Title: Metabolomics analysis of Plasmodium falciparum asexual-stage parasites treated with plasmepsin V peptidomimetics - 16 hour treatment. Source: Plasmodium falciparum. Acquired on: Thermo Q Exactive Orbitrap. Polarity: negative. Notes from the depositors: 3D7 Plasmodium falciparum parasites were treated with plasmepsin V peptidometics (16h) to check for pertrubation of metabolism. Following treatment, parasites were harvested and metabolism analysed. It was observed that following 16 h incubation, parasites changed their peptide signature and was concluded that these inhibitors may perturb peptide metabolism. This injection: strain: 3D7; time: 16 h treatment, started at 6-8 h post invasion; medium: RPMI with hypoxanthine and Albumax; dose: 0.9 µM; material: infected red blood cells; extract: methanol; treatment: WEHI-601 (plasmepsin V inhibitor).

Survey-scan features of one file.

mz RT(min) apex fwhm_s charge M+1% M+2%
96.970 18.29 6.0e5 9 - - -
96.960 18.32 1.0e6 9 - - -
96.960 18.42 1.7e6 6 - - -
96.970 18.44 5.5e5 12 - - -
290.968 18.47 4.4e5 14 1 7 3
549.296 18.51 2.1e6 32 1 28 9
354.062 18.54 3.8e6 14 1 13 4
88.988 18.54 4.9e5 7 1 4 1
194.937 18.56 5.7e5 29 - - -
96.960 18.59 3.6e6 10 - - -
194.928 18.64 8.5e6 14 - - -
96.960 18.64 3.7e6 9 - - -
88.988 18.64 4.7e5 15 - - -
196.924 18.65 7.6e5 14 - - -
216.910 18.67 1.1e6 17 - - -
232.884 18.67 7.2e5 20 - - -
134.916 18.69 3.8e5 45 - - -
118.942 18.70 4.3e5 38 - - -
149.009 18.84 5.2e5 169 - - -
96.970 18.84 5.1e5 11 - - -
96.970 18.97 5.0e5 13 - - -
191.020 19.01 1.2e6 20 1 7 2
96.960 19.06 5.5e5 45 - - -
96.970 19.09 4.7e5 4 - - -
96.970 19.31 4.8e5 8 - - -
96.970 19.75 4.4e5 13 - - -
96.970 20.00 4.1e5 20 - - -
338.989 20.23 3.7e5 119 - - -
96.970 20.27 4.0e5 21 - - -
514.328 20.54 6.4e5 127 - - -
487.306 20.54 3.7e5 114 - - -
156.944 21.72 3.9e5 157 - - -
318.858 21.93 4.6e5 12 - - -
131.083 22.01 9.2e5 13 1 5 1
238.892 22.08 1.9e6 12 1 1 2
264.952 22.12 3.6e5 149 - - -
145.098 22.65 9.2e5 14 1 6 -
514.327 22.65 3.9e5 19 1 23 4
173.105 24.06 5.1e6 25 - - -
131.083 24.06 3.8e5 25 - - -
229.062 24.08 4.1e5 31 1 8 -
156.943 27.12 4.8e5 180 - - -
222.915 27.20 4.0e5 18 1 3 -
100.986 27.41 2.6e6 12 - - -
94.981 27.48 3.7e5 8 - - -
94.981 27.61 6.2e5 9 - - -
824.727 27.66 4.9e5 24 - - -
367.882 27.67 6.3e5 26 1 7 -
277.145 27.70 8.7e5 8 1 19 -
207.139 27.70 5.5e5 16 1 16 -
288.157 27.72 4.8e5 17 - - -
94.981 27.73 9.9e5 7 - - -
166.054 27.80 1.2e6 88 1 7 -
224.166 27.84 4.1e5 41 - - -
226.164 27.98 4.6e6 39 - - -
325.185 28.03 2.7e6 35 - - -
339.200 28.03 1.4e6 32 - - -
255.233 28.03 6.2e5 43 - - -
557.294 28.03 6.2e5 36 - - -
225.161 28.04 3.3e7 39 - - -
451.304 28.06 4.6e5 7 - - -
487.306 28.12 3.2e6 38 1 28 35
536.315 28.12 4.4e5 34 - - -
182.010 28.12 4.1e5 31 - - -
514.328 28.13 1.3e7 44 - - -
473.311 28.13 3.4e6 39 1 30 -
453.335 28.13 2.0e6 38 - - -
516.332 28.13 4.9e5 44 - - -
845.466 28.13 4.2e5 27 1 43 -
741.505 28.15 1.9e6 29 1 22 -
213.186 28.15 5.3e5 29 - - -
495.292 28.16 7.8e5 39 1 37 -
391.285 28.18 7.6e5 24 1 27 -
311.169 28.19 3.3e6 34 1 21 -
535.311 28.19 1.4e6 37 - - -
297.153 28.19 1.0e6 30 - - -
248.080 28.19 5.8e5 22 2 29 -
326.188 28.19 5.6e5 36 - - -
227.167 28.19 3.9e5 37 - - -
763.501 28.21 5.0e5 25 1 40 -
116.934 28.21 3.9e5 33 - - -
451.329 28.22 4.1e7 38 1 28 -
513.329 28.22 2.6e7 38 - - -
243.197 28.22 4.1e5 24 - - -
677.499 28.24 1.6e7 28 1 42 11
761.482 28.24 2.3e6 31 - - -
699.480 28.24 1.8e6 27 1 44 -
739.499 28.27 1.6e7 28 1 44 -
783.464 28.27 5.5e5 33 - - -
109.004 28.27 3.6e5 47 - - -
515.330 28.28 3.0e6 44 - - -
762.485 28.28 1.0e6 29 - - -
114.936 28.28 5.8e5 34 - - -
213.115 28.58 7.1e5 18 - - -
109.004 28.81 3.8e5 19 - - -
303.037 28.81 3.7e5 27 1 13 -
258.052 28.90 5.2e5 25 1 13 -
109.004 29.38 4.0e5 32 - - -
109.004 29.88 4.2e5 19 - - -
